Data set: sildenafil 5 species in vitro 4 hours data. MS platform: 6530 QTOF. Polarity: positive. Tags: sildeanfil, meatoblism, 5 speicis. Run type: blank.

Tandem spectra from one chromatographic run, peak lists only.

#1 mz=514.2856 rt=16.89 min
mz,intensity
100.047,100
104.106,38
123.995,6
126.020,46
126.101,6
132.092,24
181.072,4
209.202,4
249.065,21
250.226,13
271.836,5
284.312,5
303.776,8
312.802,15
390.295,5
437.228,13
456.436,8
469.720,4
484.589,4
507.122,4
511.424,4

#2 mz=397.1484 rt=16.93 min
mz,intensity
101.014,17
106.062,5
121.077,6
126.877,26
126.911,10
135.045,21
135.078,8
136.060,100
232.915,6
234.833,18
236.093,6
238.906,18
239.141,22
250.870,6
255.900,6
262.018,18
266.830,13
305.758,32
308.908,21
314.266,7
315.049,59
325.141,7
354.752,7

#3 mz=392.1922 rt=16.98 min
mz,intensity
100.047,100
101.099,8
136.057,17
169.051,12
185.958,2
187.065,4
191.013,7
196.831,5
198.940,3
218.930,8
220.909,13
221.756,2
222.937,13
236.881,2
242.177,2
252.871,5
262.843,14
268.891,4
268.919,3
274.742,2
274.832,5
280.916,2
288.853,22
299.272,2
301.176,5
319.857,3
319.940,2
349.972,4
376.875,2
385.908,2

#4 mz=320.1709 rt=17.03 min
mz,intensity
100.048,100
105.078,9
118.086,32
125.057,33
125.119,7
131.066,5
158.939,26
167.087,28
170.905,12
186.910,10
187.076,10
202.913,37
203.092,7
214.855,10
262.239,6
272.750,49
280.953,6
282.337,6
301.261,12
301.301,7
308.856,6

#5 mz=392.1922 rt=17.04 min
mz,intensity
100.049,100
100.094,2
100.130,3
108.041,4
119.837,3
121.078,9
122.058,3
129.099,4
136.938,14
137.962,4
138.072,2
140.952,2
143.076,6
155.041,4
192.017,6
198.884,6
198.930,4
202.069,8
202.110,3
206.080,3
211.153,2
232.871,12
274.847,6
276.833,5
285.147,15
285.724,2
288.869,20
290.098,10
302.196,2
308.181,2
314.910,2
352.110,12
352.174,3

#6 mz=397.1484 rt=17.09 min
mz,intensity
155.063,32
165.102,9
202.908,100
206.866,12
224.058,52
232.871,42
246.899,54
252.933,37
330.334,9
332.126,9
340.122,37
392.879,9

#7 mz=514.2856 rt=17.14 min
mz,intensity
100.047,100
100.080,13
117.052,10
129.895,5
140.060,66
140.110,5
161.079,17
203.970,5
222.885,14
277.985,9
289.731,6
316.894,6
363.221,60
365.879,18
366.435,5
380.796,17
437.239,22
462.885,9
470.548,7
509.807,5

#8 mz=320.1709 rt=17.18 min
mz,intensity
100.046,100
109.921,5
120.949,39
125.067,16
128.962,22
134.914,37
134.983,8
142.945,8
142.997,5
150.066,8
152.907,11
155.086,48
158.869,17
164.822,18
172.874,15
184.898,8
189.787,5
195.988,8
198.928,17
202.915,14
205.037,27
217.262,5
220.912,24
221.136,36
269.130,5
269.277,5
276.892,23
308.984,5

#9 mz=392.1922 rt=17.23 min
mz,intensity
100.044,35
101.052,40
108.148,5
128.828,6
136.063,100
136.168,5
139.040,30
150.059,11
159.910,5
184.925,56
188.865,5
195.102,7
209.758,6
212.127,5
214.100,23
255.844,28
268.759,7
276.824,5
287.809,43
292.860,9
337.950,5
342.756,5
349.147,7
357.656,9

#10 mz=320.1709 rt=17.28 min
mz,intensity
100.047,60
103.003,14
115.980,36
116.027,7
117.895,6
120.948,20
120.981,5
125.056,30
140.956,17
141.065,21
153.063,41
153.963,17
160.842,4
174.919,38
182.908,23
186.918,34
202.077,6
202.906,100
214.918,12
238.831,8
265.195,5
270.310,6
290.728,5

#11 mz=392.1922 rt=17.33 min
mz,intensity
100.046,100
109.058,12
130.064,26
130.144,6
137.060,22
140.061,6
172.854,7
172.884,5
178.896,19
181.092,21
221.181,9
221.217,4
232.866,27
253.233,4
274.343,4
274.932,5
319.795,5
335.807,5

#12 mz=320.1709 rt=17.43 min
mz,intensity
100.046,100
100.112,6
101.918,8
102.975,3
112.943,10
125.061,22
184.890,5
198.924,5
202.900,11
216.780,3
216.814,2
220.922,5
229.143,3
243.088,3
247.954,3
247.995,2
265.091,2
274.105,2
277.853,3
305.746,3
318.037,3

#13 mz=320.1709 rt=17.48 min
mz,intensity
100.050,100
101.054,10
101.867,11
107.090,9
128.978,4
129.075,16
140.955,12
141.067,20
153.912,10
184.011,3
202.908,51
212.044,4
213.264,3
213.846,26
215.905,7
219.265,4
231.937,4
253.242,3
256.829,15
269.245,4
274.863,4
292.187,13
296.033,4

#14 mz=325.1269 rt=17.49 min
mz,intensity
105.022,8
121.059,8
154.875,18
156.074,25
156.158,6
178.069,11
190.926,5
192.886,45
202.908,100
255.065,6
280.899,9
309.207,5

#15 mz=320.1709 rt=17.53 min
mz,intensity
100.048,100
102.077,4
102.983,19
130.105,5
135.074,31
140.029,5
144.912,47
147.073,5
152.904,6
153.913,18
156.893,8
157.082,5
159.039,30
161.800,6
186.918,38
202.102,5
202.907,31
202.950,13
220.920,17
226.977,21
229.065,4
254.783,10
264.841,6
280.900,18
280.963,5
298.951,6
307.699,5

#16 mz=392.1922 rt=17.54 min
mz,intensity
100.047,100
120.929,21
133.013,8
136.926,29
137.062,56
139.086,22
150.917,35
151.072,4
161.024,4
168.162,8
179.955,16
200.916,12
214.864,26
216.131,6
219.960,7
231.902,5
240.845,16
262.886,7
270.829,29
286.316,5
306.870,10
320.154,4
323.872,5
324.901,15
334.140,30
334.361,4
373.311,4
384.839,4

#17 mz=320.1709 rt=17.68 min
mz,intensity
100.046,60
101.056,29
101.140,18
102.992,33
120.949,85
121.105,6
125.061,12
140.953,18
152.895,89
153.010,7
155.004,42
161.900,26
171.058,49
180.913,30
192.094,47
198.925,10
202.907,100
203.136,15
214.847,75
218.149,6
220.918,34
228.127,10
260.304,5
307.724,7
317.222,5

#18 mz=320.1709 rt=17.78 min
mz,intensity
100.046,47
103.852,5
110.974,11
114.944,34
115.005,8
115.084,5
118.919,7
122.940,22
160.961,7
161.060,10
181.937,21
183.068,32
186.918,9
189.899,13
196.863,5
202.910,100
203.071,6
211.984,5
230.141,5
311.205,4
314.098,5

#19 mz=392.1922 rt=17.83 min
mz,intensity
100.048,73
108.977,4
110.982,17
111.018,7
121.031,30
123.038,60
123.078,100
136.055,9
139.042,4
152.897,13
165.868,14
166.084,10
179.911,5
197.127,9
214.882,5
227.892,6
229.017,5
254.985,4
269.793,24
274.203,4
276.843,7
293.079,20
307.960,4
343.827,4
347.339,4
356.817,10

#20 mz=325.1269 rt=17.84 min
mz,intensity
119.076,57
128.869,6
128.887,8
143.874,15
150.876,46
152.882,7
156.891,32
160.909,15
160.953,20
162.907,13
178.953,21
184.894,20
187.906,17
194.876,7
202.909,100
207.122,7
208.112,46
213.229,5
214.855,15
215.876,17
220.901,34
222.871,29
223.074,19
246.866,25
262.871,10
263.000,5
267.840,5
278.249,7
280.893,34

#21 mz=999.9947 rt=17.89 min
mz,intensity
158.846,5
452.499,7
489.995,5
530.227,8
616.902,7
628.805,6
657.516,5
684.937,5
723.633,5
773.551,6
824.352,5
827.296,5
832.293,10
832.507,6
848.831,100
849.007,8
924.136,21
928.884,44
992.190,7

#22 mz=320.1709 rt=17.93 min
mz,intensity
100.022,7
100.054,100
101.872,16
105.996,74
114.949,16
127.054,8
132.897,39
136.996,11
137.056,8
140.954,14
146.058,29
151.097,30
154.175,6
159.899,28
162.874,38
171.054,7
176.949,23
180.922,20
192.842,19
202.907,72
212.057,51
233.126,8
233.807,8
235.134,40
240.864,14
242.852,8
244.872,9
246.105,8
275.721,7
295.710,6

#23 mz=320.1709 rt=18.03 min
mz,intensity
100.050,100
100.111,7
100.973,5
101.048,64
101.087,12
101.105,7
121.088,13
125.057,28
134.913,17
142.944,17
149.062,6
149.086,4
161.127,6
173.082,16
173.136,23
176.076,23
176.134,4
184.890,29
184.945,5
184.987,4
188.111,5
200.922,16
202.912,21
210.152,4
220.927,33
220.996,7
260.085,5
299.164,4
310.031,4

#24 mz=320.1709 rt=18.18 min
mz,intensity
100.048,100
101.049,29
102.995,9
104.927,7
109.102,6
118.921,6
119.087,17
130.896,9
140.962,17
145.868,5
151.920,27
169.837,5
170.897,8
178.112,25
178.173,6
182.911,10
187.789,15
202.909,54
203.000,8
218.882,5
219.919,13
220.917,18
220.952,8
264.992,6
290.092,6

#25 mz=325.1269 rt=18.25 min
mz,intensity
105.071,14
106.991,11
109.995,5
113.975,23
117.008,7
128.946,29
129.851,4
145.876,19
150.932,4
160.902,14
169.128,4
178.893,11
184.898,25
184.960,5
194.891,19
202.908,100
210.896,37
210.980,6
221.022,16
257.248,6

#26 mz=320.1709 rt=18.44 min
mz,intensity
100.009,16
100.046,100
101.947,44
118.078,5
120.078,12
129.901,15
140.078,14
140.141,7
140.948,36
153.090,5
159.171,6
174.907,7
176.111,20
186.199,19
202.908,24
205.009,5
209.153,5
215.064,5
220.848,33
220.924,15
229.055,12
242.887,21
242.956,5
252.886,7
254.930,5
276.123,13
276.813,4
317.192,4

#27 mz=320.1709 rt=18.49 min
mz,intensity
100.046,100
100.108,8
108.086,18
111.956,21
112.110,7
142.130,5
155.029,4
158.890,8
186.915,26
194.922,16
195.908,5
196.076,12
196.102,7
200.080,11
201.938,34
220.897,15
224.029,4
231.088,15
231.265,4
245.998,4
257.882,4
293.761,17

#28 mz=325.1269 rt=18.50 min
mz,intensity
113.032,32
113.978,23
148.124,22
153.071,72
172.810,5
173.129,23
175.106,20
177.068,19
177.106,14
178.925,31
180.895,30
180.941,7
196.874,18
202.912,100
216.797,5
220.909,7
235.069,5
254.729,6
289.756,19

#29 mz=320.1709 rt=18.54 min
mz,intensity
100.043,100
101.063,23
101.107,17
103.052,37
125.865,36
129.954,6
145.950,11
147.867,18
148.842,17
156.881,15
162.925,11
167.139,6
174.939,5
176.958,34
182.906,30
187.236,6
194.158,5
202.903,75
220.916,26
245.219,7
270.776,7
286.140,5
294.969,6
296.705,6
304.834,8

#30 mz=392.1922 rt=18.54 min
mz,intensity
100.050,100
101.044,21
103.851,3
106.940,5
116.975,17
117.008,4
117.039,4
140.080,5
152.904,12
153.061,10
166.214,5
167.087,5
174.867,18
180.870,20
192.199,3
195.094,21
201.110,3
217.919,3
220.905,14
221.005,3
249.982,3
256.844,4
272.828,4
275.829,7
287.799,34
318.772,4

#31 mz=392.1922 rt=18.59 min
mz,intensity
100.041,100
101.047,23
113.062,33
119.024,18
121.061,70
136.056,66
137.059,53
143.046,10
147.968,29
148.060,5
150.171,5
150.970,8
154.081,22
155.978,22
159.097,9
161.153,6
170.097,5
177.026,37
212.846,9
213.054,15
213.255,6
223.069,5
269.801,5
270.233,5
272.847,6
287.206,7
294.243,5
299.718,5
304.155,6
316.660,9
340.314,5
354.211,6
365.111,5
376.966,6
382.217,5
383.350,5

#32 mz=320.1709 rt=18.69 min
mz,intensity
100.048,100
100.096,7
101.054,6
104.994,10
108.986,4
109.072,2
111.078,8
123.079,9
138.089,3
147.065,10
150.944,3
177.895,4
179.228,3
182.909,5
184.900,43
187.805,3
198.935,15
200.917,15
202.914,31
203.877,5
209.889,3
215.072,3
258.903,8
258.986,2
267.803,2
276.159,2
286.083,3
292.155,3
295.224,3
306.255,3

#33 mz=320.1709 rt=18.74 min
mz,intensity
100.047,100
100.959,8
101.064,6
120.980,14
122.944,28
123.080,13
125.054,51
128.874,14
131.080,9
143.137,6
143.932,78
143.962,18
144.081,6
144.915,9
153.036,29
154.174,14
159.922,15
170.055,32
172.863,6
178.055,13
178.117,12
196.834,5
198.956,14
202.908,53
212.866,33
215.862,13
224.921,6
260.898,30
316.217,6

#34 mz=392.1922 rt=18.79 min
mz,intensity
100.047,100
105.086,5
136.061,23
136.925,22
138.055,12
201.097,55
201.149,9
210.968,16
236.855,20
249.991,4
262.918,6
271.091,5
300.176,4
336.321,4
337.138,13
351.075,14
363.155,5
378.132,4

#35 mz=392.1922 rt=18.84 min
mz,intensity
100.049,100
100.864,3
101.001,6
103.030,4
108.044,38
130.906,3
136.057,15
139.089,17
140.915,19
147.115,18
159.126,3
188.902,20
193.102,31
200.806,4
200.878,6
203.103,8
214.836,6
220.962,4
225.196,3
228.179,3
232.083,5
250.061,8
250.100,6
250.195,3
258.869,24
267.110,14
276.837,11
298.150,28
386.245,4

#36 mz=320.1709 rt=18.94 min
mz,intensity
100.048,100
100.099,4
116.868,9
125.058,12
136.929,9
140.925,12
143.085,31
144.098,5
162.896,3
187.076,3
188.902,14
188.927,10
190.181,3
191.962,3
202.909,32
210.140,31
216.805,4
220.919,26
223.096,30
246.149,3
262.248,3
315.286,4

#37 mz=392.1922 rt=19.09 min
mz,intensity
100.045,100
100.096,7
113.055,12
176.076,38
210.040,6
225.263,5
230.258,5
231.089,13
232.934,23
255.314,4
258.886,19
260.941,42
274.894,6
290.008,4
302.344,8
311.345,5
315.271,5
323.998,35
339.204,4
358.772,4
364.378,5
373.737,4

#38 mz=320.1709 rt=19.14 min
mz,intensity
100.047,100
100.080,18
105.862,4
109.090,6
110.968,24
120.981,5
121.015,6
121.076,4
125.056,42
132.987,11
135.018,21
138.961,49
139.062,5
152.957,33
166.793,5
166.928,26
186.068,4
199.817,4
202.906,10
202.940,8
220.922,23
256.833,22

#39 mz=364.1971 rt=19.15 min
mz,intensity
100.050,100
123.051,42
123.103,8
123.131,7
131.087,22
158.938,5
158.969,5
169.021,24
198.928,12
214.852,38
216.852,5
230.874,9
233.116,11
243.240,4
264.711,4
325.760,13
334.068,5

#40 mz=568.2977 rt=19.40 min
mz,intensity
100.048,13
100.069,15
113.061,29
131.083,11
171.062,24
179.093,20
215.061,56
251.128,100
251.202,16
301.178,73
304.913,18
323.275,21
332.675,30
335.236,10
375.846,21
399.212,10
412.817,27
507.805,29
527.432,12
